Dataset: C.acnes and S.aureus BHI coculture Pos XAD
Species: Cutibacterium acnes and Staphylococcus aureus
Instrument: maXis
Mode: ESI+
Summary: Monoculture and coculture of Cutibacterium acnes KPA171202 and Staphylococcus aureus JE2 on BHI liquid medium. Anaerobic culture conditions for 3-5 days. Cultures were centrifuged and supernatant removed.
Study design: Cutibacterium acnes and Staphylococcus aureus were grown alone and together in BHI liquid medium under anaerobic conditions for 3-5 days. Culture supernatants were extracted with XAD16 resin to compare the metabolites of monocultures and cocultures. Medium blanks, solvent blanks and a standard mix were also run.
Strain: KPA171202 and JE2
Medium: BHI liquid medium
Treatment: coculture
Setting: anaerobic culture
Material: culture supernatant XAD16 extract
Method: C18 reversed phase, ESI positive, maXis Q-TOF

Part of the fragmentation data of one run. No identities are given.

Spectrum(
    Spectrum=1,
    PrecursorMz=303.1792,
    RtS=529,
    peakList={104.0514: 897, 121.0084: 573, 122.0131: 699, 133.0248: 587, 134.0946: 481, 146.0303: 817, 150.0573: 712, 153.0026: 824, 155.0168: 2400, 156.9898: 521, 170.9780: 455, 171.0121: 10000, 172.0103: 1351, 197.1210: 481, 201.0967: 699, 202.0874: 481, 210.1797: 1404, 211.0930: 461, 221.0988: 1180, 230.0809: 1219, 238.0989: 864, 246.1073: 475, 255.1778: 475, 256.1926: 494, 257.1961: 554, 301.0569: 481}
)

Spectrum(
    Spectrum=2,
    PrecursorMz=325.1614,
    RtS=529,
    peakList={114.0589: 398, 137.0098: 602, 147.0549: 433, 150.0648: 357, 153.9994: 469, 154.0312: 388, 155.0170: 2300, 156.9940: 454, 167.0569: 1342, 171.0117: 7012, 172.0147: 765, 173.0172: 693, 179.0804: 684, 185.0691: 10000, 186.0722: 1173, 198.0846: 342, 209.1246: 403, 212.1409: 393, 213.0681: 4272, 214.0734: 918, 221.0983: 1224, 224.0863: 587, 227.1036: 495, 237.0992: 1846, 238.0931: 342, 253.1160: 367, 261.2621: 444, 262.1318: 352, 280.1418: 6938, 281.1478: 1652, 293.2143: 510, 303.1798: 622, 304.1880: 352, 308.1359: 347}
)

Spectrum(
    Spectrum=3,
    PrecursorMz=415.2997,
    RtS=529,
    peakList={119.0863: 457, 132.0994: 383, 137.0872: 393, 144.0775: 409, 158.0850: 367, 163.1397: 393, 186.0676: 393, 189.2123: 882, 202.1285: 393, 205.0590: 356, 211.0967: 420, 214.0668: 361, 222.1146: 383, 225.1215: 813, 245.0948: 399, 266.1160: 473, 267.1164: 505, 280.1479: 1227, 281.1454: 377, 283.0920: 367, 313.0738: 383, 329.1474: 414, 336.2260: 648, 413.2827: 393, 415.2998: 10000}
)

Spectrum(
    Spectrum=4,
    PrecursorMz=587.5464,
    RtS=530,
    peakList={117.0700: 516, 150.0607: 715, 156.0247: 516, 169.0818: 494, 177.0374: 545, 181.1642: 494, 183.1497: 862, 184.0724: 663, 187.1000: 612, 188.0691: 523, 199.0695: 523, 205.0746: 604, 217.1147: 516, 228.1622: 523, 229.0918: 538, 231.0990: 641, 235.1146: 531, 247.1130: 590, 258.0933: 811, 263.1803: 729, 267.1593: 531, 268.0976: 545, 273.0805: 604, 278.0573: 508, 294.1014: 1312, 302.1384: 516, 326.1240: 671, 336.1473: 531, 340.1451: 538, 344.1269: 545, 357.1144: 641, 359.1211: 538, 382.2139: 648, 399.1723: 516, 469.1501: 634, 587.5410: 10000}
)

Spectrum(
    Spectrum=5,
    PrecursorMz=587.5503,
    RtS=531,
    peakList={120.0790: 1008, 125.0843: 665, 130.0602: 551, 142.0749: 580, 149.0174: 622, 176.0691: 508, 177.0575: 594, 179.0455: 501, 181.1002: 493, 181.1308: 715, 187.1091: 901, 211.1515: 622, 215.1245: 508, 223.1787: 515, 227.1348: 544, 237.1205: 723, 247.1299: 687, 247.9910: 501, 254.1399: 701, 282.0940: 551, 291.2299: 544, 295.1001: 687, 296.1103: 687, 299.1282: 536, 312.1904: 515, 317.2215: 629, 322.0984: 758, 338.0998: 486, 342.1837: 644, 354.1461: 665, 361.1685: 479, 386.2194: 501, 457.2708: 515, 542.2483: 522, 587.5477: 10000}
)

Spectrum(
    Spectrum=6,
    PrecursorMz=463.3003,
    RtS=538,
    peakList={123.0807: 558, 131.0478: 690, 170.0581: 665, 183.1560: 756, 188.0763: 739, 191.1076: 804, 202.0243: 566, 211.0131: 665, 224.1236: 649, 226.0683: 731, 227.0252: 1289, 229.0950: 591, 229.1340: 771, 246.1423: 649, 267.0540: 1010, 268.2495: 550, 268.9842: 608, 270.1634: 608, 271.1077: 854, 276.1549: 665, 280.1522: 985, 282.0683: 624, 287.0535: 591, 301.0577: 550, 313.1113: 657, 337.1595: 1158, 463.3031: 10000}
)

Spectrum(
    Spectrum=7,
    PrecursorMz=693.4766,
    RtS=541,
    peakList={155.0812: 99, 178.0490: 108, 178.9433: 225, 197.1343: 102, 198.0547: 139, 211.1168: 117, 229.1507: 181, 244.1258: 333, 262.1621: 99, 272.1582: 121, 299.0781: 139, 311.3204: 99, 323.2495: 120, 326.1706: 114, 326.2021: 136, 327.2502: 194, 338.1218: 108, 355.2046: 104, 372.1540: 170, 382.0330: 104, 385.8254: 101, 391.0902: 107, 392.1064: 105, 397.1043: 99, 412.2473: 120, 417.0923: 123, 458.2198: 114, 473.1333: 109, 506.1512: 117, 557.2086: 99, 565.5508: 102, 691.2980: 109, 691.3397: 108, 693.4769: 10000}
)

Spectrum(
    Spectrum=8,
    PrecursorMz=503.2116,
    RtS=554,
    peakList={130.0648: 299, 131.0683: 257, 148.0604: 217, 168.0775: 359, 183.0913: 2435, 184.0745: 5640, 185.0782: 961, 185.1046: 249, 188.0695: 622, 195.1166: 263, 199.1084: 257, 224.0937: 215, 229.0965: 10000, 230.0974: 1492, 231.1027: 253, 257.0960: 445, 258.0952: 274, 265.1324: 307, 281.1266: 246, 310.1521: 345, 311.1334: 315, 313.1460: 224, 328.1635: 332, 461.2721: 234, 485.3090: 259, 501.3330: 236}
)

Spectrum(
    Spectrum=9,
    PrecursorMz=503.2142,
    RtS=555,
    peakList={130.0622: 995, 142.0659: 201, 156.0821: 705, 159.0845: 205, 183.0906: 2996, 184.0402: 255, 184.0746: 6421, 185.0751: 310, 188.0681: 680, 196.0787: 306, 199.1059: 500, 229.0968: 10000, 230.1000: 1193, 231.1152: 216, 255.1473: 481, 257.0923: 502, 328.1638: 567, 444.3582: 245, 461.2701: 230}
)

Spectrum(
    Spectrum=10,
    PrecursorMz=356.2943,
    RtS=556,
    peakList={96.9962: 4952, 97.0398: 2100, 97.0802: 2633, 99.0275: 3230, 101.0404: 2821, 107.0531: 2100, 107.0862: 2697, 109.9988: 2100, 113.0385: 2163, 120.0531: 2163, 129.0663: 3512, 130.0717: 2351, 133.0698: 5205, 137.0625: 3951, 147.0407: 2288, 147.0583: 2570, 147.0852: 2664, 151.0771: 3763, 161.0997: 2948, 172.1031: 2257, 183.1056: 2351, 184.1200: 2163, 191.1059: 3260, 205.0781: 2791, 213.0631: 2351, 213.1027: 10000, 224.8913: 2163, 241.0703: 3009, 241.1527: 3167, 313.0226: 2476}
)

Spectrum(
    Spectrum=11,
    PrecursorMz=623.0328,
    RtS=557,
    peakList={125.9898: 400, 245.9368: 367, 269.9346: 428, 274.9323: 506, 287.9457: 516, 289.9438: 821, 290.9265: 526, 329.9564: 371, 331.9498: 931, 333.9457: 367, 349.9633: 545, 351.9592: 1110, 353.9589: 560, 373.9579: 398, 391.9759: 524, 393.9723: 2302, 395.9633: 459, 411.9865: 353, 413.9763: 1643, 415.9743: 1343, 455.9895: 2028, 457.9835: 658, 475.9932: 2605, 477.9890: 4289, 478.9873: 437, 540.0052: 9308, 541.0058: 1402, 558.0153: 3895, 559.0200: 352, 602.0181: 393, 623.0343: 10000}
)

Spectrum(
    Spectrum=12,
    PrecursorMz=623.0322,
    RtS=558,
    peakList={125.9911: 375, 248.9789: 377, 269.9399: 369, 287.9526: 433, 289.9449: 500, 290.0027: 389, 290.9285: 351, 291.9404: 471, 309.9547: 394, 329.9586: 713, 331.9548: 960, 333.9482: 555, 351.9610: 955, 352.9422: 486, 353.9512: 654, 371.9642: 495, 373.9614: 339, 393.9689: 2582, 395.9637: 533, 413.9750: 1740, 415.9719: 1343, 455.9893: 2170, 457.9833: 487, 475.9915: 2876, 477.9895: 4053, 478.9860: 466, 494.0103: 367, 540.0073: 8447, 541.0099: 1448, 558.0156: 3181, 559.0248: 330, 623.0331: 10000}
)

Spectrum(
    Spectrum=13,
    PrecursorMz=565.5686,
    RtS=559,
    peakList={101.0676: 249, 118.0817: 255, 132.1071: 231, 157.1718: 246, 204.1000: 240, 213.1039: 234, 218.1378: 225, 227.0992: 476, 229.1542: 653, 247.0986: 231, 249.0795: 374, 250.0069: 249, 251.0276: 359, 259.1129: 317, 280.1497: 255, 281.2941: 2737, 282.2415: 386, 282.2802: 9941, 283.2799: 1893, 284.2857: 347, 297.2444: 278, 298.0949: 243, 299.3024: 3315, 300.3011: 365, 309.3258: 1165, 310.3086: 10000, 311.3121: 2156, 312.3140: 464, 321.1382: 234, 327.3372: 2366, 328.3328: 419, 354.1389: 249, 503.1978: 252, 562.3984: 527, 563.3681: 323, 565.5757: 237}
)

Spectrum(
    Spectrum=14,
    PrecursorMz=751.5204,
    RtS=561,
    peakList={107.0834: 137, 133.0826: 143, 155.0807: 92, 183.1397: 188, 213.0979: 113, 229.1515: 126, 230.1497: 98, 236.1449: 93, 245.1003: 126, 258.2751: 99, 277.1382: 119, 317.1064: 92, 320.1522: 92, 323.1640: 108, 344.1186: 103, 352.2180: 92, 364.1832: 115, 367.1038: 107, 388.1560: 102, 395.1209: 92, 421.2480: 103, 437.1904: 217, 459.2070: 110, 477.3311: 100, 646.1447: 96, 649.3315: 96, 657.2368: 100, 691.5101: 93, 749.3147: 172, 749.5035: 92, 751.5185: 10000}
)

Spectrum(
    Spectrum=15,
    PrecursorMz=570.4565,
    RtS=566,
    peakList={131.0687: 356, 133.0843: 10000, 134.0869: 434, 177.1109: 5566, 178.1126: 905, 195.1180: 482, 221.1367: 647, 239.1495: 285, 283.1727: 857, 311.2927: 222, 311.3191: 282, 327.2002: 790, 328.2005: 286, 371.1815: 237, 371.2258: 4788, 372.2305: 950}
)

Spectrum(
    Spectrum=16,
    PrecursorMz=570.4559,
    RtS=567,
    peakList={133.0842: 10000, 134.0859: 861, 177.1107: 4219, 178.1149: 576, 221.1404: 1167, 222.1385: 348, 229.1502: 268, 239.1449: 391, 265.1664: 250, 283.1772: 739, 284.2873: 352, 311.3171: 259, 327.2026: 930, 371.2265: 5791, 372.2304: 1166, 373.2335: 320}
)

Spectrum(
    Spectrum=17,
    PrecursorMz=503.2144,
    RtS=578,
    peakList={130.0640: 733, 146.0591: 290, 183.0909: 2386, 184.0749: 5059, 185.0786: 894, 188.0687: 580, 189.0724: 256, 199.1101: 303, 209.0569: 219, 229.0959: 10000, 230.1013: 1392, 231.1077: 292, 255.1471: 588, 257.0933: 501, 283.1407: 499, 311.1407: 322, 328.1661: 285, 461.2736: 244, 501.3698: 667}
)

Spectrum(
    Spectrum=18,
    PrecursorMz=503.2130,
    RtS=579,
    peakList={130.0620: 829, 146.0597: 426, 156.0812: 303, 159.0898: 244, 183.0903: 1276, 184.0738: 5327, 185.0787: 752, 185.1089: 295, 188.0704: 632, 189.0741: 252, 196.0730: 252, 199.1077: 656, 209.0567: 214, 229.0964: 10000, 230.0974: 1503, 231.1085: 492, 255.1501: 213, 257.0878: 260, 265.1331: 290, 283.1473: 295, 311.1343: 296, 328.1601: 356, 501.3729: 348}
)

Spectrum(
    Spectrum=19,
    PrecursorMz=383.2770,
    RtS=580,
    peakList={112.0735: 794, 147.1233: 438, 151.0710: 502, 160.0665: 508, 161.0729: 540, 168.0989: 756, 178.0844: 616, 180.0766: 553, 180.0977: 934, 206.1113: 769, 225.1282: 629, 225.1584: 1906, 226.1721: 546, 234.1101: 2732, 236.1277: 718, 237.1325: 584, 250.1389: 483, 257.1069: 483, 263.1319: 699, 263.1797: 470, 265.1637: 610, 267.1798: 502, 269.1508: 445, 279.1695: 1226, 291.1702: 4397, 292.1724: 1163, 293.1792: 553, 293.2381: 476, 301.2027: 457, 308.2019: 496, 318.2213: 483, 336.2271: 2915, 337.2390: 845, 345.2315: 438, 381.2828: 5972, 383.2761: 10000}
)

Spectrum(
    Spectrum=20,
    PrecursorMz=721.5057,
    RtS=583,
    peakList={187.1058: 108, 194.0303: 124, 211.1081: 105, 217.1192: 102, 231.0614: 121, 245.1173: 129, 249.0944: 111, 257.8202: 105, 258.0246: 115, 275.0473: 120, 320.1212: 120, 357.0796: 105, 365.0640: 112, 375.1528: 147, 376.3144: 137, 391.1271: 109, 397.1313: 102, 418.2897: 138, 431.1793: 141, 437.1939: 182, 605.2378: 102, 610.2417: 132, 621.3975: 106, 718.3635: 137, 718.4258: 141, 721.5063: 10000}
)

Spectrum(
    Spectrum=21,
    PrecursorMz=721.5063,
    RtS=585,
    peakList={133.0851: 152, 140.0709: 109, 155.0842: 83, 177.1123: 109, 183.0890: 75, 183.1361: 63, 189.0903: 65, 217.1087: 77, 230.1582: 62, 242.1533: 73, 264.2710: 63, 286.1783: 66, 297.0398: 68, 326.2040: 77, 327.1520: 63, 332.1219: 76, 355.1286: 83, 385.1358: 76, 397.2720: 67, 404.1294: 89, 426.1379: 74, 432.1960: 69, 465.2157: 63, 495.2620: 101, 602.0587: 65, 622.3660: 86, 634.4878: 64, 664.1075: 68, 718.4201: 114, 718.5566: 86, 719.3411: 110, 719.5049: 104, 721.5074: 10000}
)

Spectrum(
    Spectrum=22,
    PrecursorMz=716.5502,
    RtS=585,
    peakList={131.0715: 984, 133.0852: 10000, 158.0241: 684, 177.1121: 4077, 183.0860: 610, 219.1216: 643, 221.1380: 1285, 230.1091: 602, 239.1521: 887, 277.0855: 562, 283.1631: 879, 294.1090: 692, 303.1078: 846, 323.1023: 545, 335.1116: 748, 341.1825: 594, 356.0916: 651, 371.2321: 789, 406.0997: 659, 413.1896: 562, 437.0419: 578, 437.2037: 806, 503.3073: 4019, 504.3129: 1058, 530.2315: 545, 565.2095: 545, 716.5594: 1180}
)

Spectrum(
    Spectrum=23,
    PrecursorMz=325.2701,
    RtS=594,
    peakList={95.0875: 363, 117.0736: 273, 120.0799: 320, 121.0985: 324, 133.0632: 273, 134.0845: 328, 135.1110: 336, 138.0598: 280, 146.0608: 415, 158.0619: 300, 165.0843: 292, 172.0087: 280, 185.0684: 1458, 186.0843: 312, 192.0951: 320, 209.1223: 356, 210.0941: 269, 211.1137: 308, 221.1316: 474, 239.1720: 265, 250.1613: 340, 260.1415: 280, 278.1354: 569, 279.1280: 356, 279.1765: 340, 280.1587: 612, 295.2059: 261, 323.1948: 624, 325.2706: 10000}
)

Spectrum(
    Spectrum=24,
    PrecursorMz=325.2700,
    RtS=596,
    peakList={115.0590: 355, 132.0087: 342, 161.1310: 281, 163.1134: 272, 164.1016: 429, 167.0643: 681, 176.1075: 351, 185.0705: 4358, 186.0946: 528, 194.1256: 285, 204.1558: 285, 207.1777: 276, 209.1324: 285, 213.0639: 281, 215.1063: 310, 227.1034: 314, 231.0354: 281, 235.0989: 367, 246.1752: 314, 250.2607: 272, 278.1385: 310, 279.1851: 442, 280.1024: 376, 280.1335: 293, 283.0859: 330, 297.1332: 297, 323.1496: 293, 323.2011: 285, 325.2692: 10000}
)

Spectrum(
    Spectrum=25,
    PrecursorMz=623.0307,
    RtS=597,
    peakList={125.9905: 599, 267.9450: 396, 269.9367: 460, 287.9480: 529, 289.9396: 1037, 291.9375: 539, 309.9541: 434, 331.9548: 1211, 333.9499: 572, 351.9592: 1371, 353.9564: 545, 373.9566: 593, 393.9690: 2141, 394.9667: 402, 396.9518: 372, 413.9765: 1794, 415.9738: 1475, 455.9879: 1900, 457.9839: 667, 475.9930: 2678, 476.9912: 349, 477.9883: 3376, 478.9910: 592, 540.0055: 10000, 541.0086: 682, 558.0164: 3210, 621.4172: 352, 623.0315: 9266}
)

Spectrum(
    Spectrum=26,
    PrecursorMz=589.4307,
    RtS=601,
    peakList={120.0813: 264, 176.0698: 198, 201.0660: 212, 228.0493: 210, 229.1521: 244, 230.1303: 210, 237.0241: 224, 242.0732: 249, 248.9916: 215, 291.0651: 198, 292.1069: 195, 310.3023: 232, 331.1154: 210, 334.1127: 280, 346.0779: 210, 386.1752: 193, 391.1191: 215, 414.9116: 193, 477.2422: 266, 479.1146: 221, 559.2405: 210, 572.2076: 212, 587.1816: 320, 587.5462: 7036, 589.4282: 10000}
)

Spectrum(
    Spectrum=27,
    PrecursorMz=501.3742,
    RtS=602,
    peakList={130.0469: 171, 130.0632: 453, 146.0584: 231, 156.0804: 388, 181.0935: 147, 183.0891: 1530, 184.0737: 3647, 185.0775: 284, 185.1016: 252, 188.0690: 335, 199.1010: 343, 209.0548: 201, 211.0824: 201, 229.0968: 6577, 230.0934: 326, 255.1476: 190, 257.0898: 306, 265.1322: 140, 326.1127: 133, 501.3755: 10000}
)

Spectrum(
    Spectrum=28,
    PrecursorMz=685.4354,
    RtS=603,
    peakList={124.0395: 309, 140.0629: 225, 162.0488: 222, 193.0280: 238, 205.0167: 219, 222.1204: 260, 229.1552: 318, 230.1116: 382, 237.1540: 273, 269.1465: 215, 283.0385: 222, 305.1502: 328, 306.0728: 264, 310.3275: 231, 317.0595: 228, 338.1434: 228, 371.0821: 228, 385.2258: 225, 418.9985: 222, 427.1654: 231, 438.2140: 231, 440.1380: 286, 483.2815: 270, 514.2728: 280, 566.5673: 241, 682.3027: 241, 683.3323: 257, 683.3675: 354, 683.4588: 289, 685.4373: 10000}
)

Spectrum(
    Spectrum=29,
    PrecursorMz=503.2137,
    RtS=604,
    peakList={130.0633: 1356, 144.0771: 430, 146.0611: 201, 148.0596: 294, 156.0788: 677, 159.0924: 527, 183.0907: 3220, 184.0747: 5845, 185.0762: 897, 185.1083: 221, 188.0671: 470, 199.1039: 511, 209.0562: 421, 211.0940: 265, 229.0958: 8784, 230.0970: 1088, 231.1033: 454, 237.0535: 328, 240.0578: 225, 255.1472: 576, 257.0938: 422, 265.1355: 426, 283.1517: 245, 321.1315: 231, 485.3114: 314, 501.2495: 271, 501.3758: 10000}
)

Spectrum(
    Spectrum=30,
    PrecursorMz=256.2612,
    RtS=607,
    peakList={102.0868: 583, 126.0151: 360, 138.0692: 313, 149.0974: 266, 154.0482: 298, 154.0800: 298, 154.1270: 266, 155.0710: 407, 158.0598: 262, 158.1512: 302, 164.0500: 290, 164.1099: 490, 195.1153: 823, 200.0831: 266, 210.1195: 787, 211.0480: 278, 212.1235: 1089, 212.2337: 454, 213.1356: 274, 226.1401: 262, 229.0624: 419, 230.0661: 266, 230.1090: 266, 254.1432: 509, 256.2621: 10000}
)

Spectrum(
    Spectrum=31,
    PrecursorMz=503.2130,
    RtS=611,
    peakList={128.0631: 236, 130.0614: 899, 131.0696: 302, 142.0679: 302, 150.0659: 212, 156.0762: 292, 159.0844: 266, 170.0559: 227, 182.0618: 212, 183.0894: 1876, 184.0745: 6763, 185.0783: 858, 186.0882: 224, 188.0676: 1511, 189.0659: 283, 199.1068: 412, 211.0875: 319, 219.0668: 236, 229.0959: 10000, 230.1014: 1367, 231.1120: 251, 247.1283: 236, 255.1467: 249, 257.0880: 375, 265.1443: 202, 280.9789: 219, 284.1477: 214, 293.1302: 373, 311.1386: 385, 328.1580: 202, 394.1862: 207, 461.2806: 390, 485.3167: 231, 501.3805: 1155}
)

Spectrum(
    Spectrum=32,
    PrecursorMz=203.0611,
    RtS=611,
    peakList={97.0478: 592, 138.0527: 585, 145.0518: 494, 156.1718: 783, 157.0894: 479, 159.0924: 1121, 161.1006: 861, 163.0243: 486, 163.0943: 875, 164.0530: 515, 169.0792: 804, 170.0893: 649, 188.0399: 966, 203.0630: 10000}
)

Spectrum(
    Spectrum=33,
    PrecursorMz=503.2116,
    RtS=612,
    peakList={115.0737: 222, 120.0812: 245, 128.0711: 258, 130.0475: 253, 146.0593: 475, 156.0836: 263, 159.0888: 586, 168.0783: 343, 183.0905: 2883, 184.0495: 367, 184.0739: 5449, 185.0762: 586, 188.0690: 955, 189.0692: 279, 195.0895: 230, 199.1054: 968, 200.1154: 219, 211.0820: 225, 227.0937: 284, 229.0408: 222, 229.0659: 570, 229.0962: 10000, 230.1004: 1923, 231.1122: 341, 255.1553: 274, 257.0878: 1069, 283.1446: 253, 313.1064: 237, 328.1596: 312, 355.0653: 232, 371.1187: 245, 457.2387: 258, 462.2424: 315, 500.3024: 279, 501.3429: 550, 501.3763: 692}
)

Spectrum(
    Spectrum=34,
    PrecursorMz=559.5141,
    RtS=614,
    peakList={126.0713: 556, 132.0071: 535, 169.0815: 520, 192.0251: 499, 199.1198: 656, 203.0644: 485, 213.1438: 535, 227.1799: 492, 229.1461: 549, 248.0903: 592, 263.1347: 478, 279.1092: 784, 289.1110: 492, 323.0320: 535, 337.1460: 492, 365.0174: 506, 386.1264: 506, 401.2274: 634, 462.2049: 478, 539.2352: 492, 543.0936: 527, 559.5186: 10000}
)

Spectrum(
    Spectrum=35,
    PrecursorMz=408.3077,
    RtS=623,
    peakList={108.0404: 654, 115.0753: 605, 121.0628: 555, 125.1073: 596, 136.0730: 989, 137.0855: 605, 164.1003: 1757, 165.1105: 727, 175.0487: 580, 178.1178: 1781, 179.1212: 613, 192.1290: 1299, 194.1124: 1127, 205.1453: 555, 206.1521: 3391, 221.1732: 1152, 233.1308: 613, 247.0904: 751, 250.1744: 10000, 251.1841: 1283, 266.1696: 891, 267.1663: 1544, 278.2019: 964, 311.0839: 678, 361.2155: 801, 365.2021: 678, 369.2975: 670, 406.3088: 662}
)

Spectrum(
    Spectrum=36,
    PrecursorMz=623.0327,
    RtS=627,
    peakList={123.9983: 392, 168.0019: 643, 204.9738: 503, 239.1305: 358, 287.9431: 861, 289.9398: 392, 290.9156: 521, 311.9528: 423, 329.9588: 900, 331.9550: 900, 333.9435: 379, 351.9633: 568, 352.9568: 488, 353.9565: 939, 373.9656: 539, 391.9751: 418, 393.9699: 1774, 395.9762: 407, 411.9811: 387, 413.9779: 2056, 414.9497: 428, 415.9749: 1473, 455.9877: 1613, 456.9911: 918, 457.9908: 1214, 475.9911: 2952, 477.0046: 490, 477.9909: 3292, 478.9771: 586, 519.9956: 374, 540.0068: 9414, 541.0131: 1286, 558.0181: 2916, 559.0159: 539, 621.4017: 470, 623.0292: 10000}
)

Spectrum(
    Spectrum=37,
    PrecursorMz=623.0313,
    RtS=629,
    peakList={206.9712: 376, 212.9099: 354, 229.1546: 678, 248.9852: 376, 254.9265: 362, 269.9338: 511, 274.9324: 365, 282.2802: 491, 289.9390: 983, 309.9641: 339, 311.2935: 425, 311.9433: 609, 329.9546: 540, 331.9466: 1282, 333.9558: 514, 343.2260: 348, 351.9638: 874, 352.9444: 391, 353.9583: 690, 391.9747: 463, 393.9679: 1859, 395.9597: 491, 413.9776: 1198, 415.9691: 1482, 455.9835: 2143, 457.9910: 664, 475.9925: 2049, 477.9848: 3788, 478.9897: 790, 540.0063: 8778, 541.0153: 900, 558.0172: 3615, 559.0092: 442, 621.2333: 422, 621.4178: 914, 623.0327: 10000}
)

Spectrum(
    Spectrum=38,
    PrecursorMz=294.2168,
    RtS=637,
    peakList={101.0539: 716, 109.0309: 635, 125.0706: 2800, 126.0742: 612, 131.0079: 595, 134.0905: 1609, 137.0675: 3225, 146.0925: 804, 160.0982: 547, 162.0908: 1110, 163.1191: 692, 179.1127: 579, 184.0644: 668, 191.1138: 1062, 193.1390: 933, 219.1478: 563, 221.1628: 2397, 222.1664: 555, 238.1151: 643, 247.0633: 643, 247.1381: 1851, 248.1526: 676, 249.1599: 10000, 250.1590: 1327, 252.1088: 1046, 279.1357: 555, 292.2033: 1183, 294.2171: 3853}
)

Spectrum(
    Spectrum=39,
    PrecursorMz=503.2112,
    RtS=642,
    peakList={130.0634: 731, 144.0113: 561, 156.9854: 666, 158.0983: 601, 166.0847: 788, 183.0892: 4897, 184.0729: 8125, 185.0795: 1405, 188.0714: 1658, 199.1081: 1414, 211.0551: 658, 229.0957: 10000, 230.1020: 1852, 231.0827: 853, 231.1044: 975, 240.0649: 910, 255.1539: 715, 257.0875: 1276, 265.1848: 552, 287.0775: 731, 308.1134: 991, 319.1048: 552, 344.1199: 658, 348.0760: 577, 386.1515: 561, 459.1591: 853, 501.3745: 1389}
)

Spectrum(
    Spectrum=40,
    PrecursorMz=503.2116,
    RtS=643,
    peakList={112.0737: 477, 129.0984: 375, 130.0632: 616, 156.0835: 461, 159.0926: 493, 176.0601: 418, 181.0833: 450, 183.0887: 3193, 183.1174: 381, 184.0737: 4377, 185.0754: 750, 185.1044: 498, 187.0840: 413, 188.0213: 445, 188.0689: 498, 193.1582: 364, 199.0135: 364, 229.0959: 10000, 230.0978: 1458, 241.0971: 445, 245.1961: 375, 255.1428: 391, 263.0764: 498, 340.0952: 423, 347.1759: 396, 358.1229: 364, 372.1380: 370, 386.1508: 429, 431.3302: 407, 434.9800: 456, 437.1883: 573, 457.2292: 429, 501.1610: 525, 501.2406: 557, 501.3329: 536, 501.3767: 948}
)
